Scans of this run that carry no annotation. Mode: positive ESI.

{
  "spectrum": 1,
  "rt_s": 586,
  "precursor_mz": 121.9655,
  "ions": [[81.0436,4],[121.9658,100]]
}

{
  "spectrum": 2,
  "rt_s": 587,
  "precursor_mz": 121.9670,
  "ions": [[104.0435,7],[121.9653,100]]
}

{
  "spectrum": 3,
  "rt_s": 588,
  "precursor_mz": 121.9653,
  "ions": [[80.0498,8],[103.9554,7],[121.9673,100]]
}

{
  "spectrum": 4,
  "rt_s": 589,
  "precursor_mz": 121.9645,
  "ions": [[93.0670,6],[121.9648,100]]
}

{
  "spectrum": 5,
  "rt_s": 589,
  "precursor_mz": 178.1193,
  "ions": [[91.0558,2],[111.0661,3],[119.0494,24],[123.0910,2],[137.1097,2],[149.0709,3],[160.0574,3],[178.1228,100]]
}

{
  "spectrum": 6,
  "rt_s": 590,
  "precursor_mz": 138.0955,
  "ions": [[83.0588,79],[93.0704,100],[95.0589,62],[123.0812,90]]
}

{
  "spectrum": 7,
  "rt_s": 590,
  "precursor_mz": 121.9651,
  "ions": [[80.0477,4],[121.9637,100]]
}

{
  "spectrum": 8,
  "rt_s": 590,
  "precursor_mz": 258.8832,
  "ions": [[90.9763,100],[155.9621,15],[158.0840,15],[170.0647,11],[172.0865,13],[176.1054,21],[190.0148,35],[190.1010,18],[191.0120,13],[191.9030,18],[215.1290,12],[245.1472,12],[257.1401,18],[257.1698,16]]
}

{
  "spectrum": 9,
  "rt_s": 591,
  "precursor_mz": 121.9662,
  "ions": [[83.0593,24],[103.9539,5],[121.9646,100]]
}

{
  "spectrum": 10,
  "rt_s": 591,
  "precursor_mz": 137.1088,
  "ions": [[109.0752,10],[121.0660,7],[137.1057,100]]
}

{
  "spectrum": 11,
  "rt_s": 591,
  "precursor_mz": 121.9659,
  "ions": [[82.0644,9],[103.9601,7],[121.9653,100]]
}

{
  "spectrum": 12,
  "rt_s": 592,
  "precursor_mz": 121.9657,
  "ions": [[75.9438,5],[105.0689,3],[120.1565,6],[121.9661,100]]
}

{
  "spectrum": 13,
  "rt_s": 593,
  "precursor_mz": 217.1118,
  "ions": [[80.9495,62],[82.9448,100],[90.9769,71],[92.0541,52],[107.0598,46],[135.0541,44],[159.0806,54],[172.0849,50],[174.0002,33],[177.1130,48],[190.0945,58],[199.0903,35],[215.0831,58]]
}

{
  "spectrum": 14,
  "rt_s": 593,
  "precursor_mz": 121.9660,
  "ions": [[83.0642,9],[120.0827,7],[121.9645,100]]
}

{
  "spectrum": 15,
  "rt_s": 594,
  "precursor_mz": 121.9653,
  "ions": [[106.0655,4],[121.9657,100]]
}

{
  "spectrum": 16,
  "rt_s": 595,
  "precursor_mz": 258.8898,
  "ions": [[87.9760,17],[90.9762,100],[105.0032,13],[122.0965,9],[145.0881,10],[149.1080,11],[155.9630,10],[175.0142,9],[190.0219,14],[215.0208,9],[216.0885,10],[233.0849,12],[257.0998,10],[257.1366,30]]
}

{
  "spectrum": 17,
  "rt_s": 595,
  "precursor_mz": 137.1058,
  "ions": [[96.0791,10],[119.0585,9],[137.1082,100]]
}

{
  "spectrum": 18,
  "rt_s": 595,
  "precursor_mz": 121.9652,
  "ions": [[100.9503,5],[121.9658,100]]
}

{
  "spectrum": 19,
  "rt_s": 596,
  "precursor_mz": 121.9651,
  "ions": [[80.0497,8],[104.0256,4],[121.9660,100]]
}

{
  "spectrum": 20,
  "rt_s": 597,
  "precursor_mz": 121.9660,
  "ions": [[105.0433,2],[121.9652,100]]
}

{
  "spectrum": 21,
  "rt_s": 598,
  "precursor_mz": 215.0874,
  "ions": [[85.0397,9],[87.0439,11],[90.9761,7],[109.0752,7],[121.9655,7],[158.0719,9],[172.0982,12],[174.1000,7],[196.1366,6],[213.0739,22],[215.0872,100]]
}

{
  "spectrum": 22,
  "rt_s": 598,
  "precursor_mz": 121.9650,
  "ions": [[83.0576,4],[98.9521,4],[121.9657,100]]
}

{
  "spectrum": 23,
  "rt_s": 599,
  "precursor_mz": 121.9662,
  "ions": [[82.0620,4],[121.9655,100]]
}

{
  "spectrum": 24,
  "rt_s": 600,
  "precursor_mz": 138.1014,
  "ions": [[83.0611,6],[96.0765,6],[98.0588,6],[111.0879,5],[119.0592,7],[121.0758,8],[123.0805,5],[138.1016,100]]
}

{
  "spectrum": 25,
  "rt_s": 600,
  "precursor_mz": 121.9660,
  "ions": [[81.0437,4],[95.0593,4],[108.9438,5],[121.9654,100]]
}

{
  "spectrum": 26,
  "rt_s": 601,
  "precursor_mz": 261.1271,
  "ions": [[90.9763,11],[92.9846,2],[108.9843,2],[126.0259,2],[132.9849,2],[178.0034,1],[178.8741,2],[179.0450,2],[189.0936,2],[202.0202,2],[214.7656,1],[221.2505,2],[225.2168,2],[261.1298,100]]
}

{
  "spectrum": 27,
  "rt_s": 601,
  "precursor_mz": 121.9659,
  "ions": [[83.0374,6],[90.9324,3],[93.0444,4],[95.0580,3],[104.9596,5],[108.0797,4],[120.0566,5],[121.9651,100]]
}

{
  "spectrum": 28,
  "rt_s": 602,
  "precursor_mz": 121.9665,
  "ions": [[82.0626,4],[121.9658,100]]
}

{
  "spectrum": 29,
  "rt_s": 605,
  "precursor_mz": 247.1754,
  "ions": [[110.8553,7],[124.0870,100],[125.0881,11],[189.1063,7]]
}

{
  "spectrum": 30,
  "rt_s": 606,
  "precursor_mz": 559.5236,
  "ions": [[80.9491,10],[90.9639,9],[139.0585,8],[148.0139,9],[158.9637,14],[162.9957,12],[218.9265,11],[226.9484,11],[274.9221,8],[376.2568,8],[392.9812,8],[394.9384,9],[557.4973,24],[559.5223,100]]
}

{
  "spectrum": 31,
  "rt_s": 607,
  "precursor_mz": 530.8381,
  "ions": [[90.9723,16],[113.0731,12],[123.9407,9],[140.0673,12],[158.9607,34],[226.9502,100],[230.9871,9],[356.2193,9],[394.9324,9],[423.1933,9],[465.0207,11],[471.0281,10],[513.0110,11],[530.8428,19]]
}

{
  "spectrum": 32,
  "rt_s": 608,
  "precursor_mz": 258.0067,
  "ions": [[87.0502,10],[87.9730,13],[90.9763,100],[104.0101,17],[108.0739,9],[120.9829,8],[132.9858,15],[147.0100,16],[176.1260,8],[188.9032,8],[190.0201,8],[196.1104,7],[200.1081,8],[240.2687,13]]
}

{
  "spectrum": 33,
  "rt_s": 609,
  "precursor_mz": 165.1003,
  "ions": [[84.0445,7],[107.0610,10],[124.0869,100],[125.0794,9],[148.0882,15]]
}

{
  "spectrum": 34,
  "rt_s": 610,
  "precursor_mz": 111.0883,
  "ions": [[110.0732,58],[110.0970,5],[111.0534,16],[111.0919,100]]
}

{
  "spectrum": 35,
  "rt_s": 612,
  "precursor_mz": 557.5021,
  "ions": [[101.0271,15],[174.9594,18],[226.9525,33],[243.9485,13],[261.0754,15],[320.8601,16],[390.9569,14],[414.8114,22],[550.3193,14],[554.3592,19],[554.8685,60],[555.2816,19],[555.4292,15],[557.5033,100]]
}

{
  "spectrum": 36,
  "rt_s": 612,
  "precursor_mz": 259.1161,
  "ions": [[87.9776,35],[90.9757,100],[103.9988,12],[124.0866,10],[148.0130,17],[155.9508,16],[173.0490,20],[175.1190,13],[190.9076,9],[190.9722,10],[201.1067,14],[209.9151,12],[236.0201,9]]
}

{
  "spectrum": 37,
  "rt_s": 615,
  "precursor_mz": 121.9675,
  "ions": [[80.9333,3],[94.0671,3],[121.9658,100]]
}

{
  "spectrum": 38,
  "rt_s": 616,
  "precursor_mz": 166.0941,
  "ions": [[124.0870,100],[125.0714,12],[148.0867,6]]
}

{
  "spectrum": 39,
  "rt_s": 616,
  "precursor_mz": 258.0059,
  "ions": [[87.9793,11],[90.9759,100],[105.0036,5],[128.0694,5],[147.0102,17],[173.0906,5],[173.9805,5],[190.0143,8],[190.0507,7],[215.1279,5],[230.1376,5],[256.2515,7],[256.3013,7]]
}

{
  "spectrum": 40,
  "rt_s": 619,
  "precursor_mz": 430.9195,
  "ions": [[82.9441,12],[90.9767,20],[92.9812,15],[104.0088,6],[139.0537,7],[158.9635,11],[188.0298,12],[197.0434,6],[226.9518,100],[386.1165,8],[407.0074,10],[428.2131,7],[428.2987,7],[429.3015,23]]
}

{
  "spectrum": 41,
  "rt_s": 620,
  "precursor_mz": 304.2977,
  "ions": [[91.0528,28],[168.0370,30],[170.0297,16],[171.9853,6],[189.9819,8],[190.0207,22],[200.0013,6],[212.2387,36],[217.1548,7],[237.0458,7],[259.0030,12],[261.1077,7],[302.3106,6],[304.2963,100]]
}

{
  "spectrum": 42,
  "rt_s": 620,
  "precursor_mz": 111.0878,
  "ions": [[95.0617,3],[97.0086,4],[111.0907,100]]
}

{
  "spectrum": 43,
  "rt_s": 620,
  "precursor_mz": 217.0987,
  "ions": [[80.9497,100],[106.0666,15],[136.0914,17],[171.0854,17],[173.9883,18],[176.0728,19],[189.1046,15],[199.0860,17],[199.1188,16],[200.1898,22]]
}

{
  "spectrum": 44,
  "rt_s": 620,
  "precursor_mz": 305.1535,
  "ions": [[90.9790,6],[91.0534,7],[151.0090,10],[168.0436,4],[186.0529,3],[188.0742,4],[190.0176,4],[212.2368,13],[213.2369,4],[219.0266,5],[237.0277,3],[258.0131,4],[303.1411,22],[305.1572,100]]
}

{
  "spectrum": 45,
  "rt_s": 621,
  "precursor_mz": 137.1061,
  "ions": [[96.0441,5],[96.0774,4],[109.0753,6],[120.0414,5],[137.1067,100]]
}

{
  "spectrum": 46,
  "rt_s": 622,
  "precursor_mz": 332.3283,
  "ions": [[79.9921,46],[91.0534,97],[102.0902,40],[166.0981,35],[207.1230,59],[240.2730,100],[270.9991,38],[271.1088,36],[274.1331,48],[287.1429,35],[305.1783,41],[330.1726,38],[330.2321,43],[330.3286,54]]
}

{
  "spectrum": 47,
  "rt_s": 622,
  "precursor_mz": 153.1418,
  "ions": [[95.0603,6],[95.0856,6],[110.0649,6],[110.0831,11],[112.0761,8],[125.0673,9],[134.0661,7],[153.1378,100]]
}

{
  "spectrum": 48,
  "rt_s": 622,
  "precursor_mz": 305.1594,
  "ions": [[87.9785,8],[91.0573,18],[125.0296,4],[151.0101,9],[155.9655,8],[168.0342,9],[170.0269,15],[190.0159,7],[214.9992,3],[237.0723,3],[259.0214,5],[264.1440,3],[303.1422,22],[305.1564,100]]
}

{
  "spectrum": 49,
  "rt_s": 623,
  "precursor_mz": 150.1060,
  "ions": [[80.9483,67],[94.0612,44],[107.0738,31],[108.0566,41],[109.0758,46],[110.0343,26],[110.0585,46],[122.0694,38],[124.0724,49],[127.0461,39],[132.1013,29],[133.0749,100]]
}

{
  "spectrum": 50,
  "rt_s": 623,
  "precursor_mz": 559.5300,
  "ions": [[90.9757,8],[150.0526,4],[152.0108,5],[158.9624,8],[222.9774,4],[226.9492,11],[259.1252,4],[264.9255,4],[428.2477,4],[437.2084,4],[457.2856,4],[515.3074,6],[536.3458,3],[559.5221,100]]
}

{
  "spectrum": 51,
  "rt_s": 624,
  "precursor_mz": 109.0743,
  "ions": [[108.0775,13],[108.9036,5],[109.0758,100]]
}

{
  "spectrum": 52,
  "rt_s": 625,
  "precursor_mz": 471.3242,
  "ions": [[133.0803,10],[148.0563,10],[218.9368,11],[233.0209,21],[263.1214,9],[285.1294,12],[303.1299,10],[335.9564,9],[385.1581,10],[401.0321,16],[468.3940,10],[469.3489,12],[469.4295,9],[471.3302,100]]
}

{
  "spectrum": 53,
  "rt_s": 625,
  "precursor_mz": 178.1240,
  "ions": [[91.0547,10],[92.0617,5],[100.8922,5],[119.0490,26],[124.0882,5],[130.0679,5],[137.0745,7],[137.1061,4],[144.0818,4],[156.0691,6],[178.1259,100]]
}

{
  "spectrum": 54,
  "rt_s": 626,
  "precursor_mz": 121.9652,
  "ions": [[82.0481,4],[121.9650,100]]
}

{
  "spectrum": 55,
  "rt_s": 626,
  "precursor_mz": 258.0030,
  "ions": [[87.9709,15],[90.9760,100],[104.0153,11],[147.0139,19],[148.0083,8],[189.0409,9],[190.0256,11],[190.8947,8],[197.0112,6],[200.0974,7],[205.1660,9],[241.1003,7],[256.2585,14],[256.3026,9]]
}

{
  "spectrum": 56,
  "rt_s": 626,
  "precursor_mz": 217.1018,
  "ions": [[80.9468,16],[80.9629,9],[89.9923,7],[90.9760,13],[120.0525,6],[133.0732,4],[149.0170,7],[149.9341,4],[157.1013,7],[158.0728,7],[159.0841,7],[171.8669,4],[176.1221,6],[217.1048,100]]
}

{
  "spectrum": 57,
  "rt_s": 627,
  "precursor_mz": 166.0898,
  "ions": [[83.0591,5],[124.0866,100],[125.0716,4],[148.0867,5]]
}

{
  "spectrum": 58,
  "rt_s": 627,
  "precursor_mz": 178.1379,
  "ions": [[98.0813,64],[109.0626,45],[119.0483,93],[134.0810,100],[161.1037,89]]
}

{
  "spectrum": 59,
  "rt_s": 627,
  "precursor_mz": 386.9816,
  "ions": [[134.9987,22],[177.1140,22],[190.9704,23],[215.9270,31],[219.0833,20],[245.1150,24],[253.9958,22],[319.2189,21],[319.9559,19],[371.1753,28],[371.2299,26],[385.2186,29],[385.2552,51],[385.2910,100]]
}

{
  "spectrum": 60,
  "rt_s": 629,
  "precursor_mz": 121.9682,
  "ions": [[83.0655,4],[103.9539,7],[105.0445,3],[106.0659,2],[121.9652,100]]
}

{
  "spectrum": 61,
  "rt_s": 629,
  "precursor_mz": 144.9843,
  "ions": [[121.9655,100],[131.9618,12],[144.9816,28]]
}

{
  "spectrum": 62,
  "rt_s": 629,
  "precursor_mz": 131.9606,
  "ions": [[79.0543,10],[86.0995,17],[121.9662,100],[130.1605,6]]
}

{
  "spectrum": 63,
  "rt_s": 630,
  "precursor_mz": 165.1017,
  "ions": [[83.0599,8],[84.0431,8],[124.0866,100],[125.0836,10],[147.0901,5],[148.0871,19]]
}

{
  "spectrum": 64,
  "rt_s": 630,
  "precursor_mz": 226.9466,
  "ions": [[83.0889,5],[90.9763,100],[126.0389,7],[158.9629,61],[170.0966,5],[176.9680,5],[178.1112,4],[211.1369,5]]
}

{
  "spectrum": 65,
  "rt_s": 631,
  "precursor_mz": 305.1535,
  "ions": [[91.0556,5],[101.0723,3],[134.9999,3],[147.0094,4],[168.0402,7],[190.0184,15],[212.2339,12],[213.2502,3],[216.0701,3],[258.0074,5],[268.9755,4],[303.0921,3],[303.1381,9],[305.1565,100]]
}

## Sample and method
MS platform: maXis
Study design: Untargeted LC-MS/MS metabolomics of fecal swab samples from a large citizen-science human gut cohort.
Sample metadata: run type: blank
Title: AmericanGut3K dataset
Keywords: Fecal
MassIVE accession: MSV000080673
